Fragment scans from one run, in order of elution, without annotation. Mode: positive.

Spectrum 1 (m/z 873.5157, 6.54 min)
104.108/16;120.963/10;129.070/12;136.076/13;172.874/9;236.157/9;294.975/12;317.151/11;335.142/26;336.153/9;354.119/11;539.270/14;542.325/21;543.330/12;546.244/11;595.329/100;596.340/44;596.418/18;597.337/17;690.640/18;777.043/10;833.420/9

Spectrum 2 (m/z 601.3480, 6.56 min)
81.074/6;99.078/8;109.098/7;137.131/6;153.094/7;190.081/7;232.906/6;242.148/7;265.217/6;321.172/7;321.200/7;322.275/20;323.159/100;323.204/11;323.267/6;324.162/40;325.170/9;335.088/8;339.322/7;348.195/6;367.238/6;437.451/8

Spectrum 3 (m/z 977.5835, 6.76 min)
104.107/26;184.079/10;226.283/10;313.271/24;314.317/10;318.222/10;393.245/22;394.239/12;419.254/19;421.336/10;436.286/58;454.292/100;454.355/12;455.292/47;471.289/11;496.340/45;497.346/29;518.317/25;524.298/24;526.283/11;555.311/11;830.453/13

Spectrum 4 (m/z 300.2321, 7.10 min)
79.052/8;115.145/9;118.067/10;127.019/8;143.091/8;153.056/9;158.066/9;159.067/40;159.115/9;160.073/18;172.078/26;173.084/16;177.037/11;184.076/12;186.095/8;200.108/13;211.145/9;214.126/9;220.903/8;225.035/8;226.935/8;300.234/100

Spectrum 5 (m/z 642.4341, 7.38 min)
89.060/14;133.086/15;141.068/11;172.196/9;177.111/9;181.969/11;230.984/9;233.185/10;256.008/11;297.247/11;301.139/50;302.153/17;303.191/13;364.283/100;364.353/10;365.188/24;365.286/35;459.290/13;487.288/10;526.296/13;639.414/23;640.408/14

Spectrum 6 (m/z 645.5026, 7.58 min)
49.944/5;106.048/7;119.084/4;171.118/4;177.106/4;194.020/4;194.220/4;265.162/4;293.171/5;305.136/4;322.053/4;343.228/10;345.181/4;345.238/100;346.240/36;347.219/19;348.222/7;348.261/5;348.654/4;444.322/4;628.450/5;643.512/5

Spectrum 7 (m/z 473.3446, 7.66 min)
99.059/9;104.105/9;123.085/9;140.060/11;146.059/11;151.078/11;153.092/9;156.097/9;180.073/12;200.109/10;207.061/9;213.081/13;222.048/9;226.151/10;280.148/11;281.137/10;304.300/10;314.253/12;315.261/11;337.206/11;401.339/10;473.344/100

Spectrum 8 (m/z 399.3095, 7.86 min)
93.068/9;97.070/9;100.076/10;105.071/9;109.071/12;109.102/9;110.095/9;122.992/9;132.107/12;139.072/9;149.058/9;159.019/8;184.075/8;185.131/11;187.143/9;190.034/11;253.232/9;271.200/9;288.118/14;321.325/9;397.235/17;399.306/100

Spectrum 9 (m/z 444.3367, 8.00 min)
109.065/18;123.118/20;124.037/19;135.004/20;149.131/24;164.015/21;166.049/19;168.043/22;184.079/31;228.237/21;250.179/24;254.005/22;256.173/20;261.189/21;262.135/19;264.266/27;274.142/20;337.056/19;343.142/19;363.310/19;372.288/27;444.339/100

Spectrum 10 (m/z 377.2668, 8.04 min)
109.076/32;128.063/33;143.088/24;171.120/36;182.088/100;183.088/28;185.102/31;189.098/34;195.090/23;196.100/24;199.148/24;203.106/27;223.118/27;245.121/33;249.121/27;259.121/26;266.163/25;286.145/21;308.664/21;319.180/22;338.207/26;363.174/21

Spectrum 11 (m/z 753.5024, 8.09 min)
104.111/10;126.055/9;177.138/9;184.075/50;197.100/9;216.099/11;222.119/9;264.266/9;333.261/9;377.221/14;388.246/100;389.247/17;414.434/9;480.316/11;513.411/9;546.009/9;563.498/10;578.529/14;593.499/9;695.421/10;710.499/10;750.544/12

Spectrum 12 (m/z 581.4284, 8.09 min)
97.110/6;113.130/6;140.072/6;148.011/8;150.045/7;184.076/6;184.118/7;190.084/12;204.051/6;252.840/8;254.109/6;256.116/6;297.233/6;301.142/9;302.210/100;303.212/32;304.220/10;321.322/7;341.307/6;449.179/7;505.322/10;563.420/7

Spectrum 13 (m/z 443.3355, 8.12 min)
104.111/10;125.031/12;126.120/10;149.063/12;151.009/10;151.116/11;199.151/12;207.126/10;226.193/10;250.151/12;253.084/15;308.242/11;309.318/12;330.173/12;375.348/12;378.652/12;379.193/10;383.055/10;404.208/10;423.350/10;441.386/11;443.334/100

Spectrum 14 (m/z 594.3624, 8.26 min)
86.075/14;121.066/12;124.995/13;137.054/12;172.115/12;184.074/100;185.123/15;231.095/12;240.068/12;276.160/14;292.305/12;293.155/15;320.254/15;333.152/14;339.202/13;341.226/13;382.214/20;400.242/21;505.014/12;534.342/27;592.492/14;594.363/23

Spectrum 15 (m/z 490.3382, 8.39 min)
93.068/17;96.086/15;133.064/20;137.061/25;139.074/25;140.078/24;165.057/31;167.071/61;179.072/15;183.067/74;185.082/100;189.057/15;207.065/36;225.067/15;251.051/16;307.107/28;340.697/15;363.172/27;367.193/16;373.213/18;438.221/16;488.313/20

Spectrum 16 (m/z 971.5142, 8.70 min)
184.034/3;209.113/3;209.188/3;300.191/4;330.169/3;333.237/4;333.914/4;335.220/100;336.222/18;337.223/6;404.895/4;462.351/3;581.251/4;591.080/3;606.813/3;637.304/20;637.411/3;638.309/10;659.286/54;660.289/34;661.297/8;662.294/5

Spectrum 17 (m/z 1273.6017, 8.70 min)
184.075/13;249.158/15;341.134/15;560.042/13;583.267/15;634.333/13;634.399/12;635.346/13;635.621/13;636.403/15;637.306/100;637.393/17;638.306/45;639.304/15;640.314/16;642.329/16;659.292/16;701.720/13;761.596/13;842.501/13;875.234/15;1034.661/14

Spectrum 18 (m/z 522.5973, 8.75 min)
85.102/10;89.062/9;126.064/9;149.090/10;160.034/8;163.149/13;190.125/8;191.149/9;193.089/8;202.110/9;218.161/8;270.319/14;278.174/14;292.271/8;311.310/9;321.151/11;334.285/8;344.100/8;374.089/8;463.339/8;520.590/8;522.596/100

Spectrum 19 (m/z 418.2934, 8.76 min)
77.036/11;90.042/11;97.030/33;98.037/10;116.058/11;125.057/55;125.093/13;126.071/11;135.045/34;153.055/46;154.059/13;171.065/40;171.099/12;172.065/30;181.053/12;192.106/11;215.132/12;229.153/11;299.138/11;306.171/28;416.273/12;418.296/100

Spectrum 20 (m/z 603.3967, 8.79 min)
83.086/15;124.088/29;184.075/23;190.113/15;204.045/14;239.094/14;282.094/16;325.210/27;353.208/20;361.203/18;390.184/26;409.331/15;410.273/29;445.289/15;492.273/23;502.311/16;521.388/24;522.839/15;543.382/55;544.374/21;601.434/23;603.395/100

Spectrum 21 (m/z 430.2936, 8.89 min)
93.068/10;107.083/8;111.044/9;111.076/9;116.064/9;117.073/9;120.080/9;135.106/11;139.081/11;148.115/10;149.097/11;167.066/15;167.090/10;195.070/13;220.129/10;222.110/9;316.314/14;318.168/45;319.171/17;386.372/9;428.330/16;430.293/100

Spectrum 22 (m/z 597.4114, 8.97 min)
150.129/12;152.007/26;200.144/13;211.043/23;219.139/18;228.140/38;229.122/12;246.150/38;247.136/20;256.135/42;265.138/17;274.145/60;275.145/15;292.155/100;293.158/24;301.206/13;311.168/20;331.205/12;334.164/32;348.219/18;366.226/21;367.230/14

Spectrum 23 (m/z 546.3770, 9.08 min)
179.067/19;207.066/27;208.063/12;217.123/10;223.109/10;225.077/29;243.085/12;276.160/18;304.158/16;322.168/19;377.192/12;378.232/16;388.289/10;414.217/13;416.238/18;432.237/33;434.254/28;437.209/25;489.317/11;490.360/12;544.362/20;546.376/100

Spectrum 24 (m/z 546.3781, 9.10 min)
142.051/13;161.018/12;161.064/13;184.070/18;189.060/14;207.066/35;225.077/32;235.132/12;276.163/14;303.111/13;322.124/14;322.165/23;341.152/13;377.194/17;434.249/37;435.253/16;449.313/14;489.321/18;490.315/14;490.351/15;544.367/24;546.377/100

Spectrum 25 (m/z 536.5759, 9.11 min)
88.078/5;97.098/5;112.115/5;184.074/4;235.095/5;236.160/5;237.071/5;248.132/5;262.108/6;262.132/6;266.144/5;279.089/6;283.281/6;284.294/9;292.206/5;326.337/5;407.162/5;423.199/9;428.262/5;432.067/4;489.728/5;536.577/100

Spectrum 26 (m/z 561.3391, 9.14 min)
195.103/21;213.169/12;239.094/25;244.167/22;250.812/13;293.186/12;339.108/15;374.273/13;389.187/13;391.211/14;392.866/15;423.379/14;449.221/40;450.225/19;503.334/17;524.965/14;540.315/13;558.372/28;559.382/16;559.504/15;559.573/15;561.336/100

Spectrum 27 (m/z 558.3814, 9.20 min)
109.103/12;135.083/12;148.913/12;184.071/22;193.087/32;201.080/12;211.093/12;237.076/21;238.081/23;239.092/29;241.104/12;242.152/14;249.168/12;263.169/15;327.214/13;334.125/11;336.138/21;438.342/12;446.253/25;448.261/41;449.215/26;558.375/100

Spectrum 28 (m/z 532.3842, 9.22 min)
107.048/19;135.085/12;137.059/17;149.056/16;150.061/13;151.038/15;167.072/32;175.043/12;186.999/10;193.049/33;195.065/32;211.060/18;213.075/100;214.076/23;247.211/11;249.259/10;269.137/27;333.268/10;333.301/12;423.199/31;477.358/18;490.358/10

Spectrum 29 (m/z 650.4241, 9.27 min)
184.073/19;264.267/17;284.149/38;304.152/21;332.154/20;334.163/19;352.166/20;396.274/25;438.276/20;456.297/40;457.307/25;478.278/18;508.479/19;509.457/16;568.421/52;569.419/27;590.403/71;591.406/33;592.438/18;647.430/24;648.515/19;650.425/100

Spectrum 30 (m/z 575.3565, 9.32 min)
187.077/5;189.087/5;205.086/13;233.080/7;251.092/34;252.094/5;253.105/5;270.114/6;291.088/13;351.111/4;352.100/6;403.209/14;462.286/5;463.231/26;464.241/10;465.239/5;515.336/11;516.340/7;536.561/5;572.390/13;573.408/10;575.357/100

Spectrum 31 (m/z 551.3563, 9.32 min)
131.086/6;151.075/6;167.070/8;179.070/18;185.081/31;197.079/8;207.067/13;208.136/8;225.078/26;233.084/7;250.144/9;251.094/8;269.101/6;321.130/6;379.212/7;437.217/23;438.220/8;439.230/18;489.318/11;493.278/7;549.342/100;551.356/59

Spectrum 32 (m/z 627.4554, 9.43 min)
216.136/11;232.129/9;233.082/16;234.148/11;244.133/16;245.138/15;246.109/9;251.091/27;251.128/9;252.122/10;262.143/15;263.155/8;266.139/77;267.140/25;272.129/10;280.152/20;288.121/17;290.138/9;308.149/100;309.156/13;346.282/9;364.218/9

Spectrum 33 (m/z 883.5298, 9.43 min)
100.086/6;178.091/6;184.073/13;305.979/8;415.181/10;416.188/12;417.198/9;427.229/6;437.887/6;464.228/5;471.235/12;472.240/17;527.304/12;551.363/10;563.224/8;620.284/13;639.299/5;640.300/7;676.347/6;694.381/6;881.570/7;883.529/100

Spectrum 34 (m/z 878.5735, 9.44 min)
219.173/18;305.978/14;415.176/68;466.780/14;471.234/98;472.243/15;527.297/100;528.304/32;563.226/15;564.229/18;581.236/70;582.239/28;583.361/30;584.376/25;619.291/23;637.302/50;638.297/34;638.406/19;675.352/25;693.355/49;749.418/29;788.466/14

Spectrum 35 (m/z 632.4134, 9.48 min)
101.075/14;124.088/12;184.073/14;223.060/20;225.056/11;233.075/11;251.087/24;266.137/24;269.102/14;307.158/15;308.151/18;309.151/14;325.165/12;431.101/13;458.251/11;570.379/23;572.391/26;629.420/18;629.462/13;630.407/39;630.471/15;632.412/100

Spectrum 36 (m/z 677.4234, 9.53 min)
207.112/10;261.077/7;279.085/18;364.255/8;495.273/7;505.280/19;506.280/11;535.461/13;537.490/18;548.389/9;551.323/9;562.332/10;564.278/9;565.301/8;616.397/10;617.399/16;618.404/18;663.472/10;674.459/18;674.548/8;675.406/8;677.424/100

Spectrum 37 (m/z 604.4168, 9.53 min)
83.097/17;122.990/16;144.065/15;165.074/15;166.097/15;223.136/15;261.109/15;277.159/14;280.105/14;286.253/18;325.207/17;391.212/27;392.203/15;459.347/16;463.303/21;474.354/21;492.288/18;503.334/38;504.264/15;504.341/24;602.540/34;604.423/100

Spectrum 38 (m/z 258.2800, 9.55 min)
46.997/7;105.069/6;131.049/5;133.057/7;137.086/7;146.059/17;147.068/14;158.040/6;162.056/5;168.078/6;175.063/100;176.060/7;177.066/5;186.054/14;187.078/6;188.072/21;189.075/6;195.065/5;199.098/6;202.090/5;209.084/5;242.099/6

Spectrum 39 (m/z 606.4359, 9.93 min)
121.101/14;189.129/13;190.126/23;193.124/15;217.121/39;218.126/15;234.148/18;235.136/37;236.137/20;258.149/58;259.151/16;263.129/15;276.160/100;277.160/31;322.164/75;336.179/66;364.176/37;382.187/17;434.290/54;435.291/24;494.311/30;606.435/64

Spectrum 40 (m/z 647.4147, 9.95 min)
189.134/10;217.123/8;235.132/30;236.135/10;237.137/8;245.121/9;258.306/7;263.129/24;281.139/18;282.142/12;297.166/7;299.153/10;300.151/9;475.269/15;476.276/10;538.336/12;587.400/21;588.395/13;644.416/12;645.447/13;645.486/15;647.414/100

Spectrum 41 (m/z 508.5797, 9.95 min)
88.071/4;121.062/3;126.058/4;128.133/5;151.006/3;177.114/4;222.122/3;236.169/4;238.123/3;256.271/5;256.301/6;257.269/7;282.332/4;284.295/13;337.279/3;371.158/3;433.942/4;435.890/4;467.370/4;500.650/4;506.348/4;508.581/100

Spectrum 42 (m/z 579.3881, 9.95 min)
101.071/9;118.084/10;151.077/9;155.073/9;234.121/10;238.110/10;254.293/10;256.259/19;337.133/9;351.239/9;365.333/10;390.254/9;409.197/13;423.199/10;427.329/9;465.245/33;466.250/12;521.325/14;535.330/11;539.367/11;577.374/100;579.386/80

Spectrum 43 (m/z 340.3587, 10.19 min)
88.075/38;97.104/10;128.980/9;142.160/10;144.101/18;147.094/12;159.092/13;184.075/11;186.209/10;198.185/13;213.117/12;227.145/12;239.093/9;270.317/25;280.122/11;282.148/11;295.139/13;296.298/11;297.182/11;306.207/10;338.339/10;340.360/100

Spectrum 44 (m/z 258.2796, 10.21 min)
91.052/8;129.057/12;132.080/10;133.052/12;141.058/14;146.061/30;147.067/37;148.077/8;158.071/10;160.079/11;162.058/10;171.134/10;172.084/10;174.054/12;175.064/100;176.070/30;186.059/9;188.069/27;188.113/11;189.079/9;198.112/12;202.084/11

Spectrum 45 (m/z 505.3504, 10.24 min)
105.071/36;141.052/39;165.092/45;167.989/47;168.037/37;169.050/59;184.893/46;199.171/38;239.164/40;244.126/40;270.322/47;284.294/91;343.938/36;385.291/41;393.224/79;394.171/38;395.230/56;449.271/40;503.307/54;503.380/40;503.452/36;505.347/100

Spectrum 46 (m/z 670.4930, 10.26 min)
182.085/17;210.074/30;227.129/17;233.090/15;250.145/100;251.092/36;269.107/18;276.121/16;290.138/18;294.137/30;295.133/28;309.152/33;325.164/19;339.288/20;350.199/19;352.255/18;382.221/39;383.229/24;605.406/73;610.470/17;611.472/16;668.498/21

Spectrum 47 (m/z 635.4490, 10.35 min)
113.056/6;113.130/6;121.064/6;132.101/6;167.068/7;224.064/6;269.185/7;300.081/7;303.189/6;326.305/7;347.175/6;400.822/7;409.191/8;481.416/6;505.323/13;521.311/16;522.306/12;523.327/16;632.456/8;633.435/53;633.625/9;635.454/100

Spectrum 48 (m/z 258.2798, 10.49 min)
67.021/10;97.090/8;118.075/10;119.062/11;131.075/9;135.092/8;142.039/10;146.058/16;146.988/9;147.068/44;148.067/10;149.085/10;155.031/10;175.062/100;176.072/15;185.229/11;186.057/16;186.098/9;188.075/16;189.079/11;202.088/10;203.155/8

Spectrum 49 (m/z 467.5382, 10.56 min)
85.102/6;87.096/5;93.072/5;105.077/6;168.078/5;182.952/5;199.036/5;214.251/14;226.251/6;228.254/5;240.267/5;242.287/5;268.298/6;311.050/5;319.038/5;322.343/8;326.305/11;327.315/5;347.337/7;368.367/7;464.430/8;467.537/100

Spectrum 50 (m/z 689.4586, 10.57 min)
101.070/16;123.120/15;175.106/14;184.076/20;235.131/18;239.090/14;260.159/21;261.195/14;264.166/14;290.255/14;313.277/35;337.198/13;364.163/17;549.492/33;550.491/40;551.496/42;552.499/22;577.335/31;632.418/14;686.460/15;686.527/14;689.458/100

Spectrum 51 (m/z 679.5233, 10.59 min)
87.060/15;119.090/16;151.010/14;263.255/15;279.134/41;306.132/24;335.195/19;335.273/15;353.202/18;391.260/100;392.262/20;409.264/28;418.900/15;465.331/25;483.345/20;521.388/29;523.401/16;536.505/29;615.497/15;659.494/17;677.478/20;677.536/20

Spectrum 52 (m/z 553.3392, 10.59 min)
121.066/15;133.142/14;140.072/15;226.249/14;279.153/14;282.285/14;284.291/13;296.317/18;298.352/14;353.330/16;441.216/39;442.217/20;445.310/14;451.176/16;487.683/18;494.569/15;497.163/14;497.276/100;498.281/44;536.563/23;550.627/62;551.627/67

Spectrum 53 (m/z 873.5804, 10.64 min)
131.068/13;133.087/22;184.078/26;283.992/22;295.115/15;349.259/18;364.186/14;372.177/20;390.140/17;421.216/13;518.237/15;562.274/17;589.419/14;624.420/14;637.402/13;750.076/16;765.562/14;791.576/14;793.578/22;806.553/26;813.588/24;873.576/100

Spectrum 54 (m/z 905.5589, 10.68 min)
168.071/14;255.098/14;259.220/14;275.133/14;306.989/15;349.132/20;350.128/16;361.168/13;367.139/20;406.181/21;490.352/14;578.256/13;755.518/14;760.487/14;780.550/22;781.564/13;845.524/19;900.593/17;901.596/16;902.589/100;903.599/74;905.564/94

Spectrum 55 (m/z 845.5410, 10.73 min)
175.096/15;184.079/14;273.126/16;283.278/14;288.096/14;309.196/15;313.197/14;339.112/14;349.135/24;367.142/28;392.280/16;477.003/16;477.324/17;563.232/15;679.096/15;721.498/18;780.552/43;781.565/19;783.596/15;842.579/38;843.593/25;845.539/100

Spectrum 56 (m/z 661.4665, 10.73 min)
144.120/23;184.097/26;206.124/22;260.115/24;304.207/24;307.140/46;334.215/28;418.378/24;435.199/27;440.236/40;469.414/24;493.328/27;532.357/23;549.346/30;550.374/56;551.351/29;552.357/52;553.354/28;608.405/34;659.445/25;659.492/25;661.470/100

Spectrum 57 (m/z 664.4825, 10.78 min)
47.024/13;123.118/13;131.084/13;275.201/24;278.137/14;288.124/18;324.150/13;336.218/16;380.216/15;390.272/17;392.286/18;438.246/15;464.544/13;523.479/17;549.375/14;550.374/49;551.368/18;552.357/41;553.360/15;661.463/33;662.498/92;664.481/100

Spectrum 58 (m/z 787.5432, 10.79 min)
173.079/10;184.073/100;234.139/9;295.115/10;305.161/9;335.227/9;343.322/10;356.905/11;664.248/10;666.480/11;701.486/9;705.527/9;705.557/9;706.554/10;725.541/9;727.526/25;727.612/11;765.645/10;784.593/9;785.579/15;785.714/9;787.544/67

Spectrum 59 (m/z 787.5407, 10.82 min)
124.997/13;142.027/8;146.981/13;175.822/7;184.074/100;185.076/10;274.184/9;276.156/9;405.327/7;464.220/9;594.418/7;615.489/14;649.513/9;705.536/14;706.537/8;707.582/9;727.511/20;784.475/7;784.564/7;784.643/8;786.024/9;787.539/86

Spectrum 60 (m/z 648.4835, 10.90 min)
136.078/14;190.121/35;205.088/14;226.125/13;234.075/13;245.117/20;262.255/14;264.271/19;286.144/100;287.145/15;304.156/42;305.161/17;309.202/17;337.261/15;350.155/13;360.216/31;378.224/33;406.223/14;490.352/21;519.342/16;645.479/17;648.481/40

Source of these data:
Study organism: Homo sapiens
Mass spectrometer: maXis
Preparation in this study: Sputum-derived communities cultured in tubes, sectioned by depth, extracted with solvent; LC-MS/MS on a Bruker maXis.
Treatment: untreated
Material: sputum culture section
Study: 3D WinCF Tubes
Accession: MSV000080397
